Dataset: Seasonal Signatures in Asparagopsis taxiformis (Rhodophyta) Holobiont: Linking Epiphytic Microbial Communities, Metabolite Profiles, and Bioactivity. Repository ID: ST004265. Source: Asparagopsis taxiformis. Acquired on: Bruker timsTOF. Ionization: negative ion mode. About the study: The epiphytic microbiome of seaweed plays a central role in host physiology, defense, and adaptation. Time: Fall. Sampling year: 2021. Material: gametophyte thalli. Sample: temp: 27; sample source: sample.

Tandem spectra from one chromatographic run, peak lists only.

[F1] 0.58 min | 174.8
mz,intensity
172.8,999
174.8,514
128.9,485
133.0,203
130.9,166
158.0,141
101.0,74
105.0,60
115.0,60
126.9,58

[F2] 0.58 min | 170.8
mz,intensity
170.8,999
128.9,963
126.9,694
130.0,103

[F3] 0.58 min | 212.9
mz,intensity
170.8,999

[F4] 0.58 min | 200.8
mz,intensity
175.0,999
200.8,999
157.0,870
158.9,721

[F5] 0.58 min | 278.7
mz,intensity
172.8,999
200.8,453
174.8,181
278.7,150
126.9,127
158.8,125
218.8,119
278.7,108

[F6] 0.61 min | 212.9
mz,intensity
170.8,999

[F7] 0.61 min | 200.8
mz,intensity
175.0,999
157.0,737
157.0,496
198.8,328
120.9,321
125.0,299

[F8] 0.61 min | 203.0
mz,intensity
175.0,999

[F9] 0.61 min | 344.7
mz,intensity
265.8,999
126.9,819
237.8,689
267.8,458
186.9,407
142.9,268
239.8,268
217.8,172
265.8,93
344.7,91

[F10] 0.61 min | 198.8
mz,intensity
118.9,999

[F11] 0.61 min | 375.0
mz,intensity
294.7,999
217.0,922
296.7,792
126.9,538
174.8,384

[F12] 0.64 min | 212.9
mz,intensity
170.8,999

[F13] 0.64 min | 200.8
mz,intensity
175.0,999
161.0,618
200.8,256

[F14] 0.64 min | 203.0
mz,intensity
175.0,999
202.8,874
117.0,843
131.0,656

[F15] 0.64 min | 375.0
mz,intensity
217.0,999
175.0,730
296.7,579
126.9,519
294.7,315
304.9,263

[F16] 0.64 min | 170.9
mz,intensity
170.8,999

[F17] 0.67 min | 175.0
mz,intensity
130.9,999
174.8,910

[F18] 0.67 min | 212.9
mz,intensity
170.8,999
212.9,217

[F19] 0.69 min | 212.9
mz,intensity
170.8,999

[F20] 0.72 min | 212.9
mz,intensity
212.9,999
170.8,978

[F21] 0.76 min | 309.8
mz,intensity
126.9,999

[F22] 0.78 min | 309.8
mz,intensity
126.9,999

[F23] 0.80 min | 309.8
mz,intensity
126.9,999

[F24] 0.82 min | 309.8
mz,intensity
126.9,999

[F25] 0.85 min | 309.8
mz,intensity
126.9,999

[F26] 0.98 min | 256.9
mz,intensity
118.9,999
256.8,575
120.9,172
157.8,162

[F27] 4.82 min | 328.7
mz,intensity
160.8,999

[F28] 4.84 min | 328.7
mz,intensity
160.8,999

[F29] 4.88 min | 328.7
mz,intensity
268.0,999

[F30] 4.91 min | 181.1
mz,intensity
180.8,999

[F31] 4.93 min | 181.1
mz,intensity
180.8,999

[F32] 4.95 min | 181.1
mz,intensity
180.8,999

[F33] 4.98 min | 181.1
mz,intensity
180.8,999

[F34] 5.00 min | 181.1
mz,intensity
180.8,999

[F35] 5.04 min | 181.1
mz,intensity
180.8,999

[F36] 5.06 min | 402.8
mz,intensity
402.8,999
126.9,846
324.8,202

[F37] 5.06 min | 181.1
mz,intensity
180.8,999

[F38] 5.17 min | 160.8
mz,intensity
161.1,999

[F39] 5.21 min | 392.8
mz,intensity
126.9,999
269.2,505
171.1,237

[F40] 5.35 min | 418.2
mz,intensity
126.9,999
418.2,939
190.1,614
163.1,590
158.8,554

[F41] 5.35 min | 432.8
mz,intensity
158.8,999
160.8,205
279.5,156
351.8,156

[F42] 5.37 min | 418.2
mz,intensity
160.8,999
418.2,637
126.9,586
190.1,525
199.1,491

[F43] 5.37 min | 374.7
mz,intensity
162.8,999
160.8,951
221.2,177

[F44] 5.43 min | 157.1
mz,intensity
157.1,999

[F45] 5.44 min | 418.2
mz,intensity
126.9,999
418.2,551
190.1,453
160.8,341
163.1,294
324.0,294

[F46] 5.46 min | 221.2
mz,intensity
221.2,999

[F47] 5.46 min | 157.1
mz,intensity
117.0,999

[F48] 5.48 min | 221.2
mz,intensity
221.2,999

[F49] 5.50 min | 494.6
mz,intensity
126.9,999

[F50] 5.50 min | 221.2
mz,intensity
221.2,999
220.1,450

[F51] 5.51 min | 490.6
mz,intensity
284.9,999

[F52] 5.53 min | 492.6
mz,intensity
126.9,999

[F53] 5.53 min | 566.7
mz,intensity
324.9,999
372.8,875
322.9,805
404.8,517
126.9,482
310.9,482
374.8,439
389.8,334
296.9,323
325.9,264

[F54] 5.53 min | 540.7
mz,intensity
126.9,999
298.9,434
216.8,268

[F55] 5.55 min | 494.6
mz,intensity
126.9,999
435.2,344

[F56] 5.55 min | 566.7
mz,intensity
322.9,999
372.8,749
324.9,745
404.8,694
374.8,309
406.8,184
296.9,158
389.8,141
486.8,127
282.9,123

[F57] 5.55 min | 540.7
mz,intensity
126.9,999
300.9,470
501.8,440

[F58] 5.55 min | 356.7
mz,intensity
126.9,999

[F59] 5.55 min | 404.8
mz,intensity
126.9,999

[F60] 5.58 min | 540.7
mz,intensity
126.9,999
127.0,744
300.9,411
379.0,411

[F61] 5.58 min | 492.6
mz,intensity
126.9,999

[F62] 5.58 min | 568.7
mz,intensity
324.9,999
296.9,820
374.8,793
372.8,781
332.8,766
322.9,560
376.8,486
310.9,412
330.8,412
126.9,385

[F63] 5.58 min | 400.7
mz,intensity
126.9,999

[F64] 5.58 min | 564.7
mz,intensity
322.9,999
324.9,583
370.8,562
372.8,539
404.8,377
308.9,333
402.8,317
402.7,203
374.8,198
126.9,180

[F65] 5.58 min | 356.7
mz,intensity
188.9,999

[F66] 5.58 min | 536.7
mz,intensity
238.8,999

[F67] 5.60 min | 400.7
mz,intensity
126.9,999

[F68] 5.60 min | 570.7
mz,intensity
298.9,999
376.8,804
332.8,535
296.9,458
324.9,455
374.8,394
330.8,266
378.8,205
254.9,195
126.9,192

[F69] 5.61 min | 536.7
mz,intensity
113.0,999
126.9,880

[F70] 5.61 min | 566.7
mz,intensity
324.9,999
372.8,686
322.9,551
406.8,352
404.8,315
126.9,291
374.8,278
330.8,273
296.9,212
344.8,204

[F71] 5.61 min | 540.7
mz,intensity
184.8,999
126.9,808

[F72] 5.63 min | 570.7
mz,intensity
332.8,999
298.9,994
296.9,727
376.8,701
374.8,513
330.8,450
126.9,424
456.7,366
378.8,340
324.9,319

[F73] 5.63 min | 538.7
mz,intensity
126.9,999

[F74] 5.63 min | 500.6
mz,intensity
126.9,999
260.9,189

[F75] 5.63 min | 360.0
mz,intensity
254.9,999
249.0,890
299.0,812
126.9,671
360.0,593
335.0,578

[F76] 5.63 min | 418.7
mz,intensity
126.9,999

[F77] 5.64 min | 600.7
mz,intensity
376.8,999
298.9,702
296.9,615
126.9,572
378.8,492
334.8,456
478.9,420
297.9,376
374.8,304
540.7,290

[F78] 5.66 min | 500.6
mz,intensity
115.0,999
126.9,624

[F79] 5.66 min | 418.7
mz,intensity
126.9,999
297.2,219
137.3,214

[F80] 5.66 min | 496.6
mz,intensity
126.9,999

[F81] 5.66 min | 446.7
mz,intensity
126.9,999
158.8,57
109.0,28
118.9,24

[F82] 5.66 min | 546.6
mz,intensity
126.9,999

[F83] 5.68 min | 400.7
mz,intensity
126.9,999

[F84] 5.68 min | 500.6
mz,intensity
126.9,999
180.8,203
317.0,168

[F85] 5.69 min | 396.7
mz,intensity
310.8,999
288.9,926

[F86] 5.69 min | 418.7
mz,intensity
126.9,999
199.1,208
297.2,192
243.1,164
236.0,156

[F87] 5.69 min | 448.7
mz,intensity
126.9,999
160.8,75
126.6,31

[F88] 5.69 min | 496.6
mz,intensity
126.9,999
203.0,414

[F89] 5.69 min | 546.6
mz,intensity
126.9,999

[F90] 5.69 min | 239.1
mz,intensity
195.1,999
221.1,589
167.1,516
179.1,298
153.0,278
109.1,265

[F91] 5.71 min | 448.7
mz,intensity
126.9,999
160.8,70
158.8,62
172.8,27

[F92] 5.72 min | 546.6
mz,intensity
126.9,999

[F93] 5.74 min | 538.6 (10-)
mz,intensity
298.9,999
300.9,453
338.8,84
126.9,83
299.9,83
336.9,60
538.6,59
540.6,54
1321.2,47
430.8,47

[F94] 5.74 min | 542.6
mz,intensity
126.9,999
300.9,361
298.9,191
300.9,106
205.0,87
133.3,72

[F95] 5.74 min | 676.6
mz,intensity
352.7,999
177.0,773
420.8,754

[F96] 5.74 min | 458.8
mz,intensity
126.9,999

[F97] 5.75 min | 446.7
mz,intensity
126.9,999

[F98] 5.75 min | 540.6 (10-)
mz,intensity
300.9,999
298.9,844
126.9,266
540.6,130
460.8,76
538.6,74
542.6,71
301.9,67
378.8,61
299.9,50

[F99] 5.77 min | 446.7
mz,intensity
126.9,999

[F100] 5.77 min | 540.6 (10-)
mz,intensity
298.9,999
300.9,982
126.9,249
540.6,126
320.8,103
299.9,89
538.6,87
542.6,83
432.8,65
286.9,55

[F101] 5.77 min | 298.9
mz,intensity
221.1,999
239.1,541
240.1,470

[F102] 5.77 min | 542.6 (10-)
mz,intensity
300.9,999
126.9,647
298.9,409
540.6,152
301.9,125
542.6,98
299.9,78
458.7,66
460.8,57
460.6,55

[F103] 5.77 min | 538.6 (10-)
mz,intensity
298.9,999
300.9,646
538.6,114
458.8,89
540.6,82
430.8,80
299.9,79
458.7,63
126.9,61
113.0,53

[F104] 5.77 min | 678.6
mz,intensity
126.9,999
400.7,355
214.8,322
459.8,322

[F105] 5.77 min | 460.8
mz,intensity
126.9,999

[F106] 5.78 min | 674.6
mz,intensity
126.9,999
420.8,879

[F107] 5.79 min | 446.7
mz,intensity
126.9,999

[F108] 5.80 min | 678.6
mz,intensity
214.8,999
216.8,659
126.9,598
420.8,525
314.9,505
393.8,453
178.8,433
292.0,391

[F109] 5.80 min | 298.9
mz,intensity
221.1,999

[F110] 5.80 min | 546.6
mz,intensity
126.9,999
110.7,25

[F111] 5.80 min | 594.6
mz,intensity
126.9,999
324.7,27

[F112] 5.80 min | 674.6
mz,intensity
126.9,999
421.9,457
252.8,445

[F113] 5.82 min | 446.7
mz,intensity
126.9,999

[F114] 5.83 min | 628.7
mz,intensity
126.9,999
408.8,351
292.8,231
410.8,114
191.1,111

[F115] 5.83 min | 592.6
mz,intensity
126.9,999

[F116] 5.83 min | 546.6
mz,intensity
126.9,999

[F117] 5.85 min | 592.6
mz,intensity
126.9,999
320.7,28
320.8,20

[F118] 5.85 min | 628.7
mz,intensity
408.8,999
126.9,948
292.8,461
391.8,282
290.8,273
406.8,235
409.8,184
615.8,179
182.8,175
196.9,162
